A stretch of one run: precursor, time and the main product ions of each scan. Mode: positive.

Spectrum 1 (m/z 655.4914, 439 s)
123.042 8
137.058 5
179.071 4
181.085 9
193.084 5
195.099 8
197.080 5
209.078 7
223.093 5
237.112 6
253.104 4
255.122 4
293.137 5
295.155 7
313.164 4
319.227 8
329.156 5
339.289 4
369.189 5
375.247 8
653.493 9
655.492 100

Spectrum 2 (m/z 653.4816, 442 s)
123.042 5
137.057 3
181.084 5
183.063 2
193.082 2
195.101 2
197.080 2
209.080 3
237.113 2
253.141 2
255.124 2
295.152 2
317.209 9
318.214 3
323.147 2
329.161 2
351.182 2
371.245 3
373.236 6
374.238 3
381.187 2
653.484 100

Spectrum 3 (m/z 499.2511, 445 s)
121.064 31
123.042 100
137.058 40
139.074 19
163.073 22
179.068 24
181.085 57
183.064 25
195.100 52
209.080 30
223.096 31
235.132 26
237.110 34
238.117 18
253.107 17
253.141 23
255.123 41
267.122 19
293.173 18
295.151 20
309.165 24
497.266 23

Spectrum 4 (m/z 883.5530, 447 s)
123.042 3
137.060 2
209.079 1
209.118 1
221.116 2
223.097 2
237.108 2
251.088 1
251.122 1
255.123 2
269.134 1
295.144 1
329.157 1
397.186 1
411.199 1
437.210 1
443.228 2
827.492 3
828.497 3
829.509 1
881.542 3
883.554 100

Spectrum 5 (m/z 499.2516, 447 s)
121.063 22
123.042 100
137.058 50
165.053 27
177.089 21
179.107 33
181.085 57
183.064 42
193.083 35
195.099 60
197.080 46
209.079 35
223.095 34
237.111 63
253.107 39
253.141 22
255.124 62
267.120 29
281.137 22
295.156 38
497.417 61
499.252 27

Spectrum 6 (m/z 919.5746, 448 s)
123.042 1
341.160 1
863.514 3
864.517 1
915.616 1
916.604 1
917.620 1
919.574 100

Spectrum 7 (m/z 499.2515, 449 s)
121.063 40
123.042 100
137.058 77
177.090 31
179.069 62
179.105 36
181.086 95
183.064 36
193.084 41
195.099 59
197.079 38
209.078 32
223.096 56
237.108 64
251.126 54
253.104 39
253.141 41
255.121 65
295.152 64
309.169 34
497.420 42
499.257 33

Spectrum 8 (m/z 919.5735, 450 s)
123.042 1
279.160 1
863.513 3
864.515 1
915.596 1
916.607 4
917.610 2
919.574 100

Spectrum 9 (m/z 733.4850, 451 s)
123.042 3
181.083 3
195.098 3
207.102 4
233.081 3
235.096 3
251.095 3
255.121 3
261.075 4
279.086 17
297.096 8
353.159 4
561.339 7
618.398 3
621.358 5
622.367 3
673.466 16
674.467 8
675.479 3
730.520 15
731.524 9
733.485 100

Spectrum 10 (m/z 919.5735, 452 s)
123.043 1
266.149 1
313.275 1
856.592 1
863.513 2
864.513 1
915.624 1
916.610 6
917.615 2
919.573 100

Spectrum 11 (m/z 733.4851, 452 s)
123.042 6
181.082 4
217.086 3
233.080 5
239.092 8
255.122 6
261.078 7
279.087 23
280.093 4
297.097 13
313.166 4
329.160 4
353.160 5
415.193 4
561.339 5
621.358 7
673.465 17
674.467 4
675.468 4
730.525 15
731.531 10
733.485 100

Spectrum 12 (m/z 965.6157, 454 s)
121.064 1
123.042 1
137.058 1
197.081 1
253.110 1
255.121 1
267.122 1
277.178 1
313.158 1
329.158 1
489.228 1
531.281 1
655.486 1
656.491 1
683.363 5
684.370 1
685.378 2
686.376 3
803.575 1
963.507 1
963.697 1
965.615 100

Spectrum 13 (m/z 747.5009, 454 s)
123.043 5
137.059 3
195.099 4
197.078 4
209.081 2
223.095 2
237.111 3
255.123 2
256.126 2
329.155 3
341.153 2
385.186 3
387.201 2
415.197 2
441.214 2
459.222 2
691.436 3
693.454 2
744.545 4
745.362 3
745.486 10
747.502 100

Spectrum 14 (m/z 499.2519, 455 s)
121.064 30
123.042 100
137.058 67
165.053 27
179.069 26
179.106 32
181.083 56
183.065 35
193.086 34
195.099 46
197.080 29
209.078 46
235.132 28
237.109 50
251.128 27
253.106 40
255.122 61
295.152 38
309.132 28
309.167 47
497.240 32
497.267 26

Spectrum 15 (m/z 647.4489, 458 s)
123.043 6
165.052 2
181.084 3
183.064 3
193.085 3
195.102 4
197.078 3
209.079 3
211.095 2
253.104 3
255.119 4
295.153 3
313.162 2
329.159 10
385.181 2
479.265 2
535.324 17
536.332 4
537.331 4
644.526 3
645.516 4
647.450 100

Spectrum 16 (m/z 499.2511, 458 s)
121.061 26
123.042 100
137.058 63
163.072 27
177.090 38
179.107 25
181.086 61
193.087 46
195.101 35
197.079 57
209.078 50
223.093 29
235.132 50
237.114 32
251.128 40
253.106 40
253.143 39
255.120 44
295.153 30
325.159 22
367.173 30
497.271 47

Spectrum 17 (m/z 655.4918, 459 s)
123.042 9
137.059 4
181.084 6
195.100 6
197.079 3
209.078 4
221.117 3
237.110 3
239.091 3
255.125 3
267.121 4
295.152 5
309.133 3
311.146 3
319.225 12
320.230 3
329.155 5
341.158 4
351.178 4
375.252 33
376.256 8
655.491 100

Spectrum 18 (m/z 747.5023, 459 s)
123.042 4
137.059 4
195.101 3
205.084 5
223.098 3
233.081 4
251.092 27
255.120 5
269.105 12
308.150 3
329.160 3
385.181 3
387.202 3
575.359 8
635.377 3
666.529 3
685.527 3
687.481 12
688.501 6
744.538 21
745.541 16
747.503 100

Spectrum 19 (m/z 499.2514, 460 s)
121.062 26
123.041 100
137.059 39
181.086 61
183.063 22
193.086 38
195.100 40
197.080 43
209.079 30
211.097 23
223.095 26
235.131 29
237.112 56
239.127 35
251.125 24
253.106 34
253.142 21
255.121 27
295.153 44
497.235 22
497.273 25
499.253 28

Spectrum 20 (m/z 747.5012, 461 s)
123.042 4
187.075 4
197.081 4
205.086 5
223.096 5
233.081 8
251.092 21
252.096 5
255.121 3
269.102 33
270.107 5
515.335 2
575.356 6
627.463 3
635.374 4
684.521 3
687.480 16
688.485 7
744.537 19
745.538 11
745.606 3
747.502 100

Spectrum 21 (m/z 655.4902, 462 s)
123.042 9
137.057 6
181.084 7
195.100 4
197.080 4
209.081 7
223.095 3
237.111 5
253.102 4
255.120 6
295.153 5
311.146 4
313.161 3
317.210 7
319.226 5
329.158 4
337.160 4
341.156 3
369.185 4
375.252 42
376.255 10
655.490 100

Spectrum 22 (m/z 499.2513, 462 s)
121.065 34
123.042 100
137.058 67
177.087 33
179.069 56
179.107 37
181.084 91
193.085 51
195.098 70
197.078 50
209.081 50
223.095 58
235.132 32
237.111 79
251.125 52
253.102 41
255.121 80
267.120 44
295.152 58
309.169 44
497.268 35
499.252 42

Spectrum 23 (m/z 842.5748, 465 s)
123.043 1
181.084 2
195.100 2
197.080 2
209.079 2
237.112 2
253.105 2
255.121 2
300.164 3
318.171 4
328.153 2
329.158 2
346.167 13
347.171 3
364.178 4
365.185 1
670.428 3
730.448 4
782.553 10
783.562 4
784.557 2
842.576 100

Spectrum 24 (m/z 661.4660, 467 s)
123.043 3
137.058 2
161.061 3
179.071 5
189.056 2
197.082 3
207.066 5
225.076 26
226.080 4
243.087 2
377.195 4
437.214 2
489.321 9
490.321 2
546.378 2
549.341 10
550.348 3
601.445 14
602.449 5
658.502 13
659.509 8
661.466 100

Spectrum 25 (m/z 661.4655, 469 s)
123.042 4
179.071 5
197.082 2
207.066 10
225.076 38
226.081 5
243.087 3
329.159 3
369.187 3
377.193 5
437.214 3
489.320 12
490.322 5
546.378 4
547.380 3
549.340 12
550.341 5
601.445 21
602.445 7
658.502 24
659.507 16
661.466 100

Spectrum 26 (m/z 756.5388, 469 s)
123.043 5
137.056 2
181.085 3
209.079 2
246.150 2
255.121 2
256.135 3
274.143 3
302.139 3
311.151 2
320.151 21
321.155 3
381.184 2
387.197 2
472.271 2
584.393 7
585.404 2
644.417 5
645.419 3
696.516 12
697.520 4
756.538 100

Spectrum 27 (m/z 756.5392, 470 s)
123.042 4
137.060 4
195.100 3
209.078 3
223.097 2
237.110 3
255.121 4
256.135 4
267.124 2
274.144 4
311.148 2
320.149 13
329.160 2
381.188 3
472.267 3
584.389 7
585.392 2
644.411 7
645.415 3
696.516 15
697.527 6
756.538 100

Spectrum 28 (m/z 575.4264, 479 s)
121.062 37
122.099 37
123.042 63
137.060 46
177.093 37
181.082 48
183.059 40
195.100 43
197.081 52
235.130 27
237.111 36
251.125 38
253.107 25
255.121 42
295.154 62
313.166 26
329.160 85
463.303 49
572.508 100
573.283 29
573.405 72
573.454 45

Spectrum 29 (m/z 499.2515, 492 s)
123.043 100
137.058 47
139.074 29
179.067 36
181.085 58
183.062 33
193.083 26
195.100 49
197.078 43
209.079 34
223.095 40
235.132 33
237.112 61
253.108 58
253.143 26
255.121 52
295.153 37
309.169 29
311.142 35
369.187 38
497.267 34
499.249 32

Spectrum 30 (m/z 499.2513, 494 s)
121.064 27
123.041 100
137.057 55
139.072 26
164.083 23
177.088 40
179.071 34
181.086 92
183.064 48
193.084 33
195.100 51
197.079 35
209.078 41
223.096 30
237.110 40
253.103 36
255.121 46
267.123 24
293.175 28
295.151 35
367.176 25
497.267 33

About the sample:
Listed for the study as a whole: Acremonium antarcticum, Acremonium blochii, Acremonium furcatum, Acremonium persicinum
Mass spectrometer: impact HD
Preparation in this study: Fungi grown on Cheerios-based medium, extracted, analysed by LC-MS/MS on a Bruker impact HD QTOF.
Medium: Cheerios-based medium
Method: LC-MS/MS, Bruker impact HD
Project: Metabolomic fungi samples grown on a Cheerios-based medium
